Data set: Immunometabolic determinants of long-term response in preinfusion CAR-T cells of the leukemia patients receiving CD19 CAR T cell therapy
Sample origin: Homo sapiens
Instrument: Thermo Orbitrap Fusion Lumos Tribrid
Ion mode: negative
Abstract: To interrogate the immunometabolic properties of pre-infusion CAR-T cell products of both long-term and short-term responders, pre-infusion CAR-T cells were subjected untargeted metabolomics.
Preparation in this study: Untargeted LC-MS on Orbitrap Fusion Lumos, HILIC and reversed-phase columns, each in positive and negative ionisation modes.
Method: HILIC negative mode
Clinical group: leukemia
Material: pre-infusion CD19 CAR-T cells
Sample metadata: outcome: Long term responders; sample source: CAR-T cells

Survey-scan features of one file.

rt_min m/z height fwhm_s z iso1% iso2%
8.26 272.0862 5.0e4 5 - - -
8.26 132.0303 4.0e4 9 - - -
8.26 189.0401 3.6e4 23 - - -
8.26 201.6832 8.2e4 10 - - -
8.27 312.8989 1.0e5 23 - - -
8.27 315.9274 9.3e4 33 - - -
8.27 416.1410 7.3e4 5 - - -
8.27 366.8861 3.2e4 20 - - -
8.28 278.0003 2.4e5 7 - - -
8.28 355.9778 6.1e4 8 1 19 -
8.28 159.0776 3.0e4 22 - - -
8.30 202.0581 1.8e5 8 - - -
8.30 72.9931 1.8e5 3 - - -
8.30 74.0247 1.5e5 9 - - -
8.30 202.0518 6.1e4 6 - - -
8.30 185.1184 5.7e4 92 - - -
8.31 186.0384 1.2e5 5 - - -
8.31 294.9423 4.0e4 22 - - -
8.32 112.9993 2.9e5 32 - - -
8.32 96.9696 2.9e5 7 - - -
8.32 111.0200 2.8e5 31 - - -
8.32 91.0301 1.4e5 6 - - -
8.32 202.4766 5.4e4 9 - - -
8.32 89.8136 3.4e4 6 - - -
8.32 202.1195 3.3e4 13 - - -
8.33 253.0862 6.7e4 8 - - -
8.33 516.8098 3.2e4 30 - - -
8.34 284.0985 6.0e4 4 - - -
8.35 113.0356 1.4e5 3 - - -
8.36 73.0295 2.8e5 37 - - -
8.36 147.0299 1.4e5 12 - - -
8.36 98.0247 1.4e5 26 - - -
8.36 138.0421 6.2e4 6 - - -
8.36 233.9784 5.5e4 49 - - -
8.36 159.0299 5.4e4 8 - - -
8.36 383.1142 5.1e4 6 - - -
8.37 78.9590 2.9e5 4 - - -
8.37 72.9931 2.1e5 11 - - -
8.37 114.0197 1.8e5 6 - - -
8.37 97.0295 4.9e4 7 - - -
8.37 152.9863 4.5e4 4 - - -
8.37 221.0122 1.8e5 5 - - -
8.37 242.0515 1.3e5 6 - - -
8.37 125.0244 1.2e5 6 - - -
8.37 213.0491 1.1e5 6 - - -
8.37 188.0564 9.0e4 7 - - -
8.37 308.0986 8.5e4 8 - - -
8.37 277.0328 4.9e4 5 - - -
8.37 162.0154 4.9e4 4 - - -
8.38 101.0244 2.0e5 62 - - -
8.38 99.0087 1.6e5 10 - - -
8.38 129.0194 1.4e5 74 - - -
8.38 225.0615 9.7e4 6 - - -
8.38 276.9427 8.2e4 30 - - -
8.38 336.9641 6.3e4 17 - - -
8.38 311.1096 5.7e4 4 - - -
8.38 182.0222 5.4e4 6 - - -
8.38 194.9399 5.2e4 29 - - -
8.38 255.9606 4.8e4 18 - - -
8.38 222.0616 4.6e4 4 - - -
8.38 200.0337 4.0e4 7 - - -
8.38 283.0295 3.5e4 6 - - -
8.38 237.0618 3.1e4 4 - - -
8.39 124.1219 2.7e5 8 - - -
8.39 202.4731 1.2e5 3 - - -
8.39 202.0362 4.4e4 5 - - -
8.39 177.0406 3.8e4 19 - - -
8.39 140.0118 3.6e4 8 - - -
8.40 115.0037 1.3e5 20 - - -
8.40 305.0113 5.6e4 7 - - -
8.41 299.0294 2.9e4 15 - - -
8.42 296.0515 1.5e5 8 - - -
8.42 91.0301 1.5e5 3 - - -
8.42 157.0507 5.5e4 86 - - -
8.42 392.8508 5.1e4 31 - - -
8.42 388.0138 4.9e4 7 - - -
8.42 465.9906 4.5e4 6 - - -
8.42 314.9796 3.3e4 22 - - -
8.43 232.9787 2.9e5 36 - - -
8.43 155.9470 8.5e4 34 - - -
8.43 377.0853 4.5e4 8 - - -
8.43 286.8980 4.4e4 12 - - -
8.43 128.0102 3.5e4 90 - - -
8.43 295.0046 3.5e4 16 - - -
8.44 214.9681 5.0e4 37 - - -
8.44 167.9971 2.9e4 6 - - -
8.45 115.0037 3.0e5 3 - - -
8.45 355.0880 5.9e4 17 - - -
8.45 174.9546 2.6e5 60 - - -
8.45 293.8909 2.4e5 33 - - -
8.45 294.8882 1.7e5 32 - - -
8.45 209.9338 1.1e5 31 - - -
8.45 371.8683 1.1e5 7 - - -
8.45 372.8658 7.7e4 9 - - -
8.45 364.8890 6.9e4 6 - - -
8.45 430.8355 6.8e4 31 1 33 -
8.45 287.9115 6.5e4 5 - - -
8.45 282.9577 3.9e4 10 - - -
8.45 213.0172 3.4e4 12 - - -
8.45 494.8280 3.3e4 30 - - -
8.45 131.0826 3.2e4 5 - - -
8.45 126.9050 3.2e4 54 - - -
8.46 293.9454 5.2e4 32 - - -
8.46 146.9659 4.9e4 5 - - -
8.46 235.9206 3.8e4 6 - - -
8.46 197.0071 3.1e4 5 - - -
8.47 124.1219 2.8e5 18 - - -
8.47 91.0301 1.3e5 3 - - -
8.47 250.9936 4.9e4 5 - - -
8.48 288.9688 7.3e4 4 - - -
8.48 268.9011 5.4e4 5 - - -
8.50 88.0040 2.4e5 68 - - -
8.50 116.9286 2.1e5 19 - - -
8.50 127.0765 4.2e4 26 - - -
8.50 336.8985 3.8e4 19 - - -
8.50 256.8956 3.0e4 19 - - -
8.51 202.0497 1.3e5 11 - - -
8.51 309.0397 6.2e4 6 - - -
8.51 113.0212 6.0e4 2 - - -
8.51 173.0041 6.0e4 20 - - -
8.51 532.0440 5.7e4 9 - - -
8.51 324.9454 5.3e4 6 - - -
8.52 111.0200 2.9e5 9 - - -
8.52 111.0088 2.6e5 3 - - -
8.52 72.9931 1.7e5 12 - - -
8.52 91.0302 1.5e5 3 - - -
8.52 114.0276 9.7e4 2 - - -
8.52 174.0408 8.1e4 5 - - -
8.52 231.0622 6.6e4 3 - - -
8.52 382.1005 5.7e4 4 - - -
8.52 71.0138 5.1e4 9 - - -
8.53 202.0962 2.9e5 8 - - -
8.53 101.0244 2.4e5 8 - - -
8.53 168.9907 2.0e5 7 - - -
8.53 116.0255 1.8e5 13 1 11 -
8.53 202.4751 1.6e5 8 3 49 -
8.53 202.0449 1.4e5 2 - - -
8.53 201.3524 8.8e4 7 - - -
8.53 503.0123 4.8e4 6 - - -
8.53 459.9965 4.1e4 7 - - -
8.53 430.0629 3.6e4 7 - - -
8.53 117.9287 3.1e4 84 - - -
8.53 368.0376 2.7e5 8 - - -
8.53 171.0662 1.2e5 28 - - -
8.53 246.9680 9.2e4 4 - - -
8.53 348.0869 8.4e4 3 - - -
8.53 472.1587 7.5e4 4 - - -
8.53 89.8136 5.7e4 13 - - -
8.53 357.0249 5.5e4 3 - - -
8.53 173.0455 5.1e4 55 - - -
8.53 583.9595 3.9e4 7 - - -
8.53 178.0085 3.1e4 4 - - -
8.53 569.9743 3.1e4 7 - - -
8.54 715.1021 2.1e5 4 1 31 -
8.54 153.9911 1.2e5 6 - - -
8.54 202.1054 8.8e4 8 - - -
8.54 138.9707 8.7e4 4 - - -
8.54 737.0839 8.5e4 5 - - -
8.54 202.0400 7.8e4 7 - - -
8.54 516.0537 6.6e4 4 - - -
8.54 86.5138 6.2e4 6 - - -
8.54 565.9485 4.6e4 7 - - -
8.54 228.9574 4.2e4 3 - - -
8.54 208.9837 3.8e4 76 - - -
8.54 505.9819 3.1e4 6 - - -
8.54 333.0593 2.9e4 7 - - -
8.55 111.0088 3.3e5 4 - - -
8.55 444.0327 2.9e5 6 1 15 -
8.55 502.0107 2.7e5 6 - - -
8.55 406.0226 2.0e5 5 1 16 -
8.55 450.0410 1.9e5 8 1 15 -
8.55 175.0248 1.8e5 2 - - -
8.55 103.0037 1.7e5 4 - - -
8.55 201.6858 1.5e5 4 - - -
8.55 171.0064 1.5e5 6 - - -
8.55 510.0619 1.4e5 8 1 16 -
8.55 116.0353 1.4e5 45 - - -
8.55 263.9397 1.3e5 52 - - -
8.55 356.0895 8.6e4 6 - - -
8.55 520.0207 7.1e4 5 - - -
8.55 193.0244 6.7e4 10 - - -
8.55 454.9944 6.6e4 4 - - -
8.55 205.0821 6.4e4 7 - - -
8.55 202.1122 6.0e4 7 - - -
8.55 548.0180 5.3e4 6 - - -
8.55 86.5155 5.1e4 6 - - -
8.55 579.9880 4.7e4 4 - - -
8.55 187.0978 4.6e4 81 - - -
8.55 261.0727 3.9e4 4 - - -
8.55 299.9579 3.6e4 8 - - -
8.55 176.0563 3.4e4 6 - - -
8.55 486.0641 3.3e4 4 - - -
8.55 245.1146 3.0e4 8 - - -
8.55 175.0616 3.0e4 35 - - -
8.55 323.9608 3.0e4 16 - - -
8.55 132.0303 2.9e4 8 - - -
8.57 466.0145 2.9e5 7 1 13 -
8.57 331.0719 2.4e5 5 1 12 -
8.57 334.0716 5.9e4 3 - - -
8.57 487.9967 5.9e4 8 - - -
8.57 347.1028 5.2e4 8 - - -
8.57 404.0146 4.2e4 7 - - -
8.57 510.0070 4.1e4 7 - - -
8.57 215.0922 3.8e4 28 - - -
8.57 353.0535 3.8e4 7 - - -
8.57 585.9741 3.5e4 8 - - -
8.57 156.0301 2.9e4 11 - - -
8.57 324.0507 6.4e4 3 - - -
8.57 306.0764 5.1e4 7 - - -
8.57 586.0968 3.4e4 7 - - -
8.58 88.0040 2.4e5 6 - - -
8.58 112.0152 1.0e5 12 - - -
8.58 136.9912 5.6e4 77 - - -
8.58 272.0888 4.6e4 4 - - -
8.58 198.9911 3.5e4 12 - - -
8.58 216.9570 3.2e4 6 - - -
8.58 126.0310 3.1e4 11 - - -
8.58 205.2051 3.0e4 2 - - -
8.58 157.0619 2.9e4 100 - - -
8.59 274.9063 4.7e4 11 - - -
8.59 263.9497 4.2e4 14 - - -
8.60 138.9802 1.2e5 9 - - -
8.60 187.0726 9.0e4 7 - - -
8.60 173.0091 8.0e4 10 - - -
8.60 378.1340 7.8e4 6 - - -
8.60 246.1093 6.3e4 9 - - -
8.60 203.0293 3.7e4 6 - - -
8.60 156.0050 3.3e4 17 - - -
8.61 201.6820 1.1e5 5 - - -
8.61 241.0230 8.0e4 5 - - -
8.61 156.0013 5.7e4 62 - - -
8.61 269.9834 3.4e4 5 - - -
8.61 191.1076 2.9e4 9 - - -
8.62 111.0088 2.9e5 5 - - -
8.63 478.9833 1.2e5 5 1 25 -
8.63 382.9952 8.5e4 5 - - -
8.63 334.8730 8.0e4 11 - - -
8.63 670.0925 8.0e4 4 - - -
8.63 243.0619 5.7e4 7 - - -
8.63 346.0147 5.6e4 6 - - -
8.63 211.0002 5.2e4 13 - - -
8.63 692.0737 4.7e4 3 - - -
8.63 372.8658 3.9e4 9 - - -
8.63 164.0216 3.6e4 11 - - -
8.64 112.9993 2.5e5 2 - - -
8.64 121.0445 2.0e5 10 - - -
8.64 442.9873 1.5e5 5 - - -
8.64 421.0055 1.2e5 4 - - -
8.64 647.0651 7.8e4 4 - - -
8.64 256.8956 5.1e4 11 - - -
8.64 359.0507 4.3e4 8 - - -
8.64 194.9067 3.2e4 8 - - -
8.64 88.0040 2.1e5 2 - - -
8.64 236.9711 7.4e4 26 - - -
8.64 130.9574 4.6e4 20 - - -
8.65 111.0201 3.2e5 11 - - -
8.65 302.0047 7.0e4 5 - - -
8.65 280.0226 4.4e4 5 - - -
8.65 234.9291 3.5e4 10 - - -
8.66 427.0136 2.5e5 6 1 9 -
8.66 405.0316 1.8e5 5 1 12 -
8.66 129.0558 1.8e5 82 - - -
8.66 165.0193 1.1e5 54 - - -
8.66 464.9691 8.8e4 6 - - -
8.66 175.0723 5.6e4 11 - - -
8.66 166.9838 5.3e4 32 - - -
8.66 391.0941 3.5e4 4 - - -
8.66 294.9424 3.3e4 9 - - -
8.66 486.9508 3.1e4 5 - - -
8.66 496.9930 2.9e4 5 - - -
8.67 217.0028 2.2e5 41 - - -
8.67 399.1441 1.2e5 8 - - -
8.67 338.8985 5.5e4 11 - - -
8.67 257.0279 5.2e4 7 - - -
8.67 202.1214 4.2e4 11 - - -
8.67 416.8757 3.7e4 10 - - -
8.67 282.9578 3.6e4 10 - - -
8.67 205.2070 3.2e4 2 - - -
8.67 278.9314 3.1e4 10 - - -
8.67 199.0361 3.0e4 25 - - -
8.67 336.9642 2.9e4 9 - - -
8.68 201.0262 6.0e4 12 - - -
8.68 216.0985 3.8e4 8 - - -
8.68 273.8911 3.7e4 16 - - -
8.69 112.9993 2.6e5 5 - - -
8.69 88.0041 2.4e5 17 - - -
8.69 121.0445 2.0e5 35 - - -
8.69 193.0358 4.7e4 6 - - -
8.69 250.9816 4.5e4 5 - - -
8.69 220.9709 3.1e4 6 - - -
8.69 212.9278 2.9e4 3 - - -
8.69 287.9116 2.9e4 3 - - -
8.70 210.9313 3.3e5 5 - - -
8.70 286.9118 2.0e5 4 - - -
8.70 235.9535 1.3e5 5 - - -
8.70 209.9338 9.6e4 6 - - -
8.70 267.0721 8.4e4 7 - - -
8.70 268.9421 8.3e4 11 - - -
8.70 288.9088 7.9e4 4 - - -
8.70 313.9310 4.4e4 3 - - -
8.70 357.1039 4.3e4 16 - - -
8.70 173.0569 3.2e4 5 - - -
8.71 232.9750 2.2e5 15 - - -
8.71 234.9757 2.1e5 28 - - -
8.71 156.9979 6.5e4 75 - - -
8.71 260.9755 5.9e4 13 - - -
8.71 224.9891 5.1e4 22 - - -
8.71 231.9780 3.7e4 10 - - -
8.71 274.8802 3.6e4 10 - - -
8.71 147.0119 3.5e4 5 - - -
8.72 250.0307 2.2e5 3 - - -
8.72 369.0216 1.9e5 3 - - -
8.72 91.0302 1.6e5 9 - - -
8.72 341.9925 6.4e4 2 - - -
8.72 423.9423 4.7e4 2 - - -
8.72 191.0676 3.5e4 4 - - -
8.73 287.9864 2.0e5 2 - - -
8.73 228.0489 1.7e5 3 - - -
8.73 315.0809 1.6e5 2 - - -
8.73 309.9687 5.8e4 2 - - -
8.73 132.0303 4.6e4 5 - - -
8.73 147.0429 3.6e4 2 - - -
8.74 124.1220 2.3e5 9 - - -
8.74 115.0037 1.9e5 11 - - -
8.74 328.0585 1.7e5 3 - - -
8.74 253.0499 1.0e5 3 - - -
8.74 466.9987 8.9e4 3 - - -
8.74 298.9313 6.1e4 2 - - -
8.74 195.0341 5.2e4 4 - - -
8.74 166.9752 4.6e4 3 - - -
8.74 249.0552 4.3e4 5 - - -
8.74 120.9713 4.3e4 2 - - -
8.74 189.0401 2.9e4 8 - - -
8.74 252.9242 3.2e5 3 - - -
8.74 421.0057 2.9e5 3 - - -
8.74 114.0276 2.7e5 3 - - -
8.74 198.9839 1.6e5 3 - - -
8.74 276.8951 1.5e5 3 - - -
8.74 444.0330 1.4e5 3 - - -
8.74 318.8766 1.4e5 3 - - -
8.74 456.8464 1.1e5 3 - - -
8.74 312.8909 9.5e4 3 - - -
8.74 259.0223 8.9e4 3 - - -
8.74 175.9464 8.4e4 2 - - -
8.74 265.9289 7.7e4 3 - - -
8.74 426.0357 6.3e4 4 - - -
8.75 434.8641 2.5e5 3 - - -
8.75 113.0214 2.3e5 11 - - -
8.75 445.0170 2.1e5 3 - - -
8.75 201.6839 2.0e5 5 - - -
8.75 296.8696 1.9e5 4 - - -
8.75 356.8616 1.5e5 2 - - -
8.75 255.9129 1.3e5 17 - - -
8.75 532.8414 1.3e5 4 - - -
8.75 374.8468 9.2e4 3 - - -
8.75 96.9603 9.0e4 3 - - -
8.75 256.9099 8.9e4 17 - - -
8.75 266.9676 6.1e4 3 - - -
8.75 454.8390 5.7e4 2 - - -
8.75 338.9163 5.3e4 2 - - -
8.75 191.0283 4.8e4 5 - - -
8.75 168.9906 4.5e4 3 - - -
8.75 143.0463 3.5e4 10 - - -
8.75 176.9505 3.4e4 18 - - -
8.76 202.0962 3.2e5 7 - - -
8.76 202.0996 2.7e5 3 - - -
8.76 394.8465 2.2e5 4 - - -
8.76 116.0255 2.1e5 33 - - -
8.76 202.0447 2.0e5 7 - - -
8.76 202.1023 1.8e5 7 - - -
8.76 201.0712 1.6e5 3 - - -
8.76 98.0248 1.5e5 33 - - -
8.76 202.4722 1.4e5 8 - - -
8.76 178.2917 1.3e5 2 - - -
8.76 335.8796 1.1e5 14 - - -
8.76 199.0205 9.6e4 3 - - -
8.76 89.8134 9.5e4 5 - - -
8.76 630.8189 7.5e4 3 - - -
8.76 205.2084 7.4e4 4 - - -
8.76 256.9177 6.9e4 16 - - -
8.76 195.9926 6.7e4 2 - - -
8.76 214.9967 6.3e4 3 - - -
8.76 132.9464 5.7e4 8 - - -
8.76 330.8799 5.4e4 14 - - -
8.76 120.0605 5.2e4 26 - - -
8.76 352.8904 4.7e4 9 - - -
8.76 79.9574 4.2e4 4 - - -
8.76 448.8164 4.1e4 12 - - -
8.76 364.0821 3.5e4 5 - - -
8.77 186.9649 4.1e4 9 - - -
8.78 114.0277 2.4e5 3 - - -
8.78 404.0536 1.7e5 6 - - -
8.78 298.8585 1.7e5 8 - - -
8.78 210.9625 1.6e5 10 - - -
8.78 80.9633 1.5e5 9 - - -
8.78 96.9744 1.4e5 10 1 13 -
8.78 88.9881 1.1e5 32 - - -
8.78 488.8775 1.0e5 6 - - -
8.78 159.9653 7.4e4 12 - - -
8.78 608.8373 7.4e4 8 - - -
